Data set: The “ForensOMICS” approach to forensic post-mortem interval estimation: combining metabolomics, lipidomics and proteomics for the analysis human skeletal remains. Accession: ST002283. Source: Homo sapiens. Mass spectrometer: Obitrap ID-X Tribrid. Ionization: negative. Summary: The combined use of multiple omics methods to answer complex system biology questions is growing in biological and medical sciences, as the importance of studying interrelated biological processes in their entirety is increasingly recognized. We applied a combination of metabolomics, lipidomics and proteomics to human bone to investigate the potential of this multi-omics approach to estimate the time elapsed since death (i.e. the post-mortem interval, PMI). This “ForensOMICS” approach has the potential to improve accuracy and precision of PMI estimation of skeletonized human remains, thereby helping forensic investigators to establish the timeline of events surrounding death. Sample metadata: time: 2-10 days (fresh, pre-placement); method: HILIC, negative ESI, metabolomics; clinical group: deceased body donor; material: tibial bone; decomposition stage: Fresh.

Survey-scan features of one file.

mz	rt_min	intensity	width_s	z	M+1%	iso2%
636.820	11.76	3.5e4	43	-	-	-
871.631	11.76	3.5e4	14	-	-	-
640.836	11.77	7.1e4	56	-	-	-
706.818	11.77	5.6e4	58	-	-	-
936.696	11.77	4.1e4	9	-	-	-
409.289	11.77	3.8e4	12	-	-	-
368.245	11.78	1.3e5	24	-	-	-
909.677	11.78	1.3e5	14	1	74	56
708.824	11.78	5.1e4	24	-	-	-
825.584	11.79	1.2e5	14	1	70	65
848.767	11.79	4.7e4	5	1	47	-
630.807	11.79	4.0e4	17	-	-	-
987.693	11.79	3.9e4	10	-	-	-
681.505	11.79	3.5e4	10	1	48	-
650.865	11.80	1.0e5	60	-	-	-
500.846	11.80	3.2e4	58	-	-	-
945.644	11.81	8.4e4	13	1	59	34
508.347	11.81	7.3e4	16	-	-	-
638.831	11.82	6.1e4	62	-	-	-
411.268	11.82	5.3e4	16	1	33	-
770.794	11.82	3.9e4	16	-	-	-
648.368	11.83	6.4e4	22	1	47	-
588.895	11.83	6.2e4	59	-	-	-
442.892	11.84	1.0e5	51	-	-	-
570.844	11.84	6.5e4	75	-	-	-
494.833	11.84	4.5e4	32	-	-	-
562.820	11.84	4.2e4	24	-	-	-
358.859	11.86	3.4e4	62	-	-	-
356.922	11.88	4.3e4	196	-	-	-
452.921	12.11	1.5e5	24	-	-	-
498.845	12.11	7.4e4	19	-	-	-
780.742	12.11	3.8e4	6	1	56	-
496.831	12.11	3.2e4	18	-	-	-
526.848	12.12	3.5e4	20	-	-	-
684.337	12.12	3.5e4	18	-	-	-
430.858	12.13	6.1e4	21	-	-	-
574.847	12.13	3.6e4	18	-	-	-
770.793	12.14	4.4e4	15	-	-	-
358.859	12.14	3.8e4	20	-	-	-
530.865	12.14	3.3e4	17	-	-	-
564.818	12.14	3.2e4	17	-	-	-
504.862	12.15	1.4e5	18	-	-	-
698.794	12.15	3.5e4	15	-	-	-
718.853	12.16	5.9e4	16	-	-	-
368.888	12.17	1.6e5	94	-	-	-
572.849	12.17	1.2e5	18	-	-	-
650.865	12.17	1.0e5	17	-	-	-
370.242	12.17	5.4e4	15	-	-	-
430.926	12.17	3.3e4	19	-	-	-
594.835	12.17	3.3e4	18	-	-	-
370.885	12.18	6.2e4	21	-	-	-
566.832	12.19	7.8e4	18	-	-	-
638.831	12.19	7.4e4	18	-	-	-
588.895	12.19	5.8e4	18	-	-	-
754.547	12.19	5.0e4	13	-	-	-
494.833	12.19	4.7e4	17	-	-	-
704.807	12.19	3.4e4	15	-	-	-
1087.748	12.19	3.3e4	16	-	-	-
559.344	12.21	1.7e5	17	-	-	-
436.875	12.21	1.5e5	19	-	-	-
644.848	12.21	1.3e5	18	-	-	-
374.905	12.21	8.6e4	20	-	-	-
780.823	12.21	5.7e4	15	-	-	-
648.368	12.21	5.7e4	16	-	-	-
606.321	12.21	4.7e4	15	1	40	59
998.685	12.21	3.8e4	15	-	-	-
630.807	12.21	3.7e4	17	-	-	-
582.878	12.22	1.7e5	18	-	-	-
640.837	12.22	8.1e4	16	-	-	-
438.872	12.22	5.1e4	20	-	-	-
708.824	12.22	5.1e4	16	-	-	-
895.652	12.22	4.9e4	12	-	-	-
871.631	12.22	4.0e4	15	-	-	-
936.697	12.22	3.5e4	13	-	-	-
786.840	12.22	3.3e4	16	-	-	-
376.902	12.22	3.2e4	17	-	-	-
634.820	12.23	7.4e4	17	-	-	-
362.871	12.23	3.3e4	21	-	-	-
1086.746	12.23	3.2e4	13	-	-	-
500.846	12.23	3.2e4	19	-	-	-
909.677	12.24	1.4e5	14	-	-	-
394.261	12.24	8.2e4	16	-	-	-
482.331	12.24	6.7e4	15	-	-	-
560.347	12.24	5.8e4	17	-	-	-
726.384	12.24	5.2e4	16	-	-	-
636.820	12.24	3.7e4	16	-	-	-
825.584	12.25	1.2e5	14	-	-	-
753.545	12.25	9.3e4	13	-	-	-
578.866	12.25	5.6e4	17	-	-	-
646.853	12.25	3.5e4	16	-	-	-
896.653	12.25	3.3e4	13	-	-	-
508.347	12.26	8.1e4	15	-	-	-
945.645	12.26	8.0e4	13	1	74	45
483.326	12.26	7.9e4	14	1	36	-
706.818	12.26	5.9e4	17	-	-	-
530.368	12.26	5.5e4	16	-	-	-
831.561	12.26	4.9e4	15	1	56	28
903.599	12.26	4.9e4	13	1	68	36
997.683	12.26	4.4e4	17	-	-	-
776.810	12.26	4.0e4	10	-	-	-
409.289	12.26	3.9e4	13	-	-	-
987.693	12.26	3.3e4	14	1	98	-
473.253	12.26	3.3e4	16	-	-	-
515.894	12.26	3.3e4	17	-	-	-
795.592	12.27	1.3e5	14	1	57	52
910.680	12.27	1.1e5	14	-	-	-
442.892	12.27	9.1e4	19	-	-	-
977.757	12.27	7.4e4	13	1	89	69
411.268	12.27	4.8e4	16	-	-	-
1119.881	12.27	4.5e4	15	-	-	-
774.805	12.27	4.4e4	15	-	-	-
823.620	12.27	4.2e4	14	1	48	-
1077.835	12.27	4.0e4	18	-	-	-
560.884	12.27	3.5e4	18	-	-	-
849.628	12.27	3.4e4	17	-	-	-
911.677	12.28	1.1e5	13	1	50	-
520.908	12.28	9.3e4	18	-	-	-
439.281	12.28	9.2e4	14	1	32	43
826.586	12.28	7.8e4	15	-	-	-
827.583	12.28	7.4e4	14	1	51	-
894.649	12.28	6.3e4	14	-	-	-
874.612	12.28	4.9e4	16	1	43	-
755.543	12.28	4.3e4	15	-	-	-
568.833	12.28	4.1e4	18	-	-	-
642.834	12.28	3.5e4	15	-	-	-
712.836	12.29	8.1e4	16	-	-	-
702.807	12.30	6.2e4	16	-	-	-
562.820	12.30	4.6e4	17	-	-	-
632.806	12.30	3.4e4	4	-	-	-
412.121	12.31	7.5e4	20	1	20	-
517.297	12.31	6.5e4	16	1	38	-
506.860	12.31	5.1e4	18	-	-	-
426.846	12.31	4.3e4	18	-	-	-
901.746	12.41	3.7e4	4	-	-	-
502.856	12.49	3.7e4	21	-	-	-
492.896	12.53	3.9e4	20	-	-	-
517.298	12.55	6.1e4	20	1	43	-
825.584	12.55	4.3e4	6	1	68	-
358.859	12.55	4.1e4	20	-	-	-
644.848	12.56	1.3e5	18	-	-	-
940.628	12.56	3.3e4	18	-	-	-
436.875	12.57	1.4e5	20	-	-	-
588.895	12.57	6.1e4	18	-	-	-
562.820	12.57	4.9e4	18	-	-	-
704.808	12.57	4.0e4	16	-	-	-
786.840	12.57	3.7e4	16	-	-	-
702.807	12.58	6.2e4	17	-	-	-
494.833	12.58	4.9e4	18	-	-	-
827.583	12.58	3.5e4	16	-	-	-
368.888	12.59	1.5e5	21	1	8	35
498.845	12.59	7.9e4	19	-	-	-
447.907	12.61	3.2e4	20	-	-	-
506.860	12.62	4.9e4	19	-	-	-
430.858	12.63	6.5e4	20	-	-	-
574.847	12.63	4.5e4	17	-	-	-
780.823	12.64	5.4e4	17	-	-	-
570.843	12.65	6.1e4	20	-	-	-
442.892	12.66	9.6e4	20	-	-	-
726.384	12.66	4.7e4	17	1	56	-
560.884	12.66	4.7e4	17	-	-	-
568.833	12.66	4.5e4	17	-	-	-
776.810	12.66	3.8e4	16	-	-	-
873.698	12.66	3.2e4	11	-	-	-
766.780	12.66	3.1e4	15	-	-	-
510.879	12.67	8.4e4	18	-	-	-
640.836	12.67	8.3e4	17	-	-	-
566.832	12.67	7.9e4	19	-	-	-
412.121	12.67	7.4e4	20	1	24	-
648.368	12.67	7.1e4	15	-	-	-
873.607	12.67	6.8e4	11	1	57	19
706.817	12.67	5.1e4	18	-	-	-
997.683	12.67	4.1e4	16	1	67	-
526.848	12.67	3.7e4	19	-	-	-
866.589	12.67	3.2e4	10	-	-	-
520.908	12.68	1.0e5	19	-	-	-
482.331	12.68	8.5e4	15	-	-	-
894.649	12.68	7.5e4	14	-	-	-
796.594	12.68	7.4e4	15	-	-	-
708.824	12.68	7.0e4	16	-	-	-
659.399	12.68	6.8e4	19	-	-	-
411.268	12.68	6.5e4	15	-	-	-
560.347	12.68	6.0e4	18	1	37	-
530.368	12.68	4.9e4	18	2	70	-
774.805	12.68	4.3e4	17	-	-	-
606.321	12.68	4.3e4	17	1	54	-
362.871	12.68	3.9e4	21	-	-	-
808.623	12.68	3.9e4	18	-	-	-
642.834	12.68	3.4e4	17	-	-	-
394.261	12.69	9.5e4	16	1	23	-
718.853	12.69	6.1e4	16	-	-	-
798.592	12.69	3.9e4	9	-	-	-
368.245	12.70	1.5e5	17	-	-	-
712.836	12.70	8.9e4	17	1	18	35
578.866	12.70	5.8e4	18	-	-	-
987.692	12.70	5.1e4	9	1	72	-
500.847	12.70	4.3e4	18	-	-	-
698.794	12.70	4.0e4	16	-	-	-
1049.796	12.70	3.5e4	9	1	95	84
732.438	12.70	3.5e4	16	-	-	-
440.284	12.70	3.4e4	9	-	-	-
720.408	12.70	3.3e4	8	-	-	-
681.505	12.70	3.1e4	16	1	47	-
594.835	12.70	3.1e4	19	-	-	-
895.652	12.71	5.6e4	15	-	-	-
1091.844	12.71	5.1e4	8	1	63	78
438.872	12.71	4.9e4	20	-	-	-
441.279	12.71	3.3e4	15	-	-	-
700.794	12.71	3.1e4	12	-	-	-
452.921	12.72	1.5e5	21	1	10	-
910.680	12.72	1.4e5	11	1	88	47
977.757	12.72	1.0e5	9	1	81	73
483.326	12.72	9.7e4	15	1	32	-
755.544	12.72	5.0e4	15	1	48	-
770.794	12.72	4.6e4	17	-	-	-
936.696	12.72	4.2e4	15	-	-	-
991.636	12.72	3.7e4	9	1	75	-
1069.729	12.72	3.3e4	18	-	-	-
559.344	12.73	1.5e5	18	-	-	-
439.281	12.73	9.9e4	15	-	-	-
797.591	12.73	6.7e4	11	-	-	-
1119.881	12.73	6.3e4	16	-	-	-
630.807	12.73	4.6e4	16	-	-	-
636.820	12.73	4.4e4	16	-	-	-
646.853	12.73	4.0e4	17	-	-	-
649.370	12.73	3.4e4	15	-	-	-
650.865	12.74	1.1e5	18	-	-	-
508.347	12.74	9.2e4	16	1	29	-
426.846	12.74	5.7e4	19	-	-	-
370.242	12.74	4.8e4	16	-	-	-
632.806	12.74	3.2e4	16	-	-	-
916.669	12.74	3.1e4	16	-	-	-
909.677	12.75	1.8e5	9	-	-	-
795.592	12.75	1.1e5	14	-	-	-
945.645	12.75	1.1e5	11	1	79	37
753.545	12.75	8.5e4	10	1	68	-
634.820	12.75	7.5e4	17	-	-	-
409.289	12.75	4.9e4	16	-	-	-
831.560	12.75	4.7e4	9	1	57	-
937.699	12.75	3.8e4	8	1	47	-
458.860	12.75	3.7e4	23	-	-	-
1062.829	12.75	3.5e4	15	-	-	-
1055.773	12.75	3.2e4	19	-	-	-
572.849	12.75	1.2e5	18	1	13	-
683.420	12.75	8.6e4	18	1	52	-
638.830	12.75	6.3e4	19	-	-	-
684.337	12.75	4.5e4	17	-	-	-
656.883	12.75	3.3e4	17	-	-	-
504.862	12.77	1.5e5	18	-	-	-
374.905	12.77	1.0e5	20	-	-	-
496.831	12.77	3.5e4	19	-	-	-
462.877	12.77	3.2e4	20	-	-	-
406.269	12.84	1.4e5	13	-	-	-
359.261	12.84	5.3e4	12	1	20	-
929.777	12.85	3.5e4	5	1	50	-
502.856	12.94	4.4e4	21	-	-	-
945.646	13.00	9.9e4	10	-	-	-
894.649	13.00	8.5e4	11	-	-	-
1070.729	13.01	3.2e4	13	1	52	-
946.648	13.03	6.3e4	15	-	-	-
895.653	13.03	5.1e4	14	1	50	-
871.631	13.05	5.1e4	15	1	39	-
441.279	13.07	4.2e4	20	-	-	-
991.636	13.07	3.2e4	13	-	-	-
700.794	13.10	3.4e4	15	-	-	-
440.284	13.11	3.4e4	21	-	-	-
797.591	13.13	7.5e4	20	-	-	-
980.674	13.14	9.1e4	41	-	-	-
913.677	13.14	4.9e4	17	-	-	-
795.591	13.15	1.3e5	19	-	-	-
1092.846	13.15	5.4e4	18	-	-	-
954.647	13.15	4.5e4	17	-	-	-
650.366	13.15	3.6e4	20	1	45	-
1094.844	13.15	3.6e4	11	-	-	-
439.281	13.17	1.1e5	20	-	-	-
874.610	13.17	4.6e4	11	-	-	-
936.696	13.18	6.8e4	18	1	75	46
825.584	13.18	4.0e4	18	-	-	-
798.592	13.18	3.8e4	16	1	40	-
754.547	13.19	5.1e4	20	-	-	-
977.757	13.20	1.6e5	18	1	72	68
987.693	13.20	8.5e4	15	1	77	-
1049.797	13.20	6.0e4	12	1	80	79
981.674	13.20	5.2e4	41	-	-	-
1093.844	13.20	5.1e4	18	-	-	-
484.328	13.20	4.2e4	19	-	-	-
796.594	13.21	8.1e4	20	-	-	-
832.563	13.21	4.3e4	4	-	-	-
958.716	13.21	3.1e4	12	-	-	-
912.678	13.22	1.1e5	19	-	-	-
1091.843	13.22	6.6e4	17	-	-	-
753.545	13.23	9.2e4	19	-	-	-
720.407	13.23	3.8e4	19	-	-	-
1111.855	13.23	3.7e4	8	-	-	-
923.709	13.39	6.4e4	54	-	-	-
913.678	13.43	4.4e4	25	-	-	-
1069.730	13.43	4.1e4	31	-	-	-
936.696	13.46	6.4e4	25	-	-	-
870.631	13.46	4.3e4	45	-	-	-
838.780	13.47	3.9e4	10	-	-	-
684.337	13.48	4.7e4	22	-	-	-
922.709	13.54	1.6e5	56	-	-	-
987.692	13.55	7.5e4	25	-	-	-
989.695	13.55	4.2e4	15	-	-	-
937.699	13.56	5.3e4	25	1	58	-
988.695	13.59	6.8e4	24	-	-	-
1056.776	13.70	3.4e4	21	-	-	-
989.789	13.76	9.6e4	62	-	-	-
1055.773	13.77	4.6e4	28	-	-	-
978.760	13.80	1.5e5	61	-	-	-
981.759	13.81	3.2e4	45	-	-	-
1067.807	13.85	3.5e4	42	-	-	-
1068.809	13.92	3.3e4	5	1	67	-
990.791	13.93	4.9e4	28	-	-	-
1077.834	13.94	5.4e4	45	1	93	-
979.758	13.94	1.3e5	58	1	58	-
988.789	13.96	1.7e5	89	-	-	-
1079.838	13.96	3.3e4	44	-	-	-
1118.862	14.03	3.2e4	49	-	-	-
598.852	14.20	3.1e4	13	-	-	-
1111.854	14.30	3.5e4	55	-	-	-
1120.883	14.31	7.1e4	79	1	66	-
1109.854	14.44	4.4e4	69	-	-	-
1119.880	14.53	8.5e4	80	-	-	-
727.387	14.53	3.3e4	20	-	-	-
1110.856	14.54	4.7e4	41	-	-	-
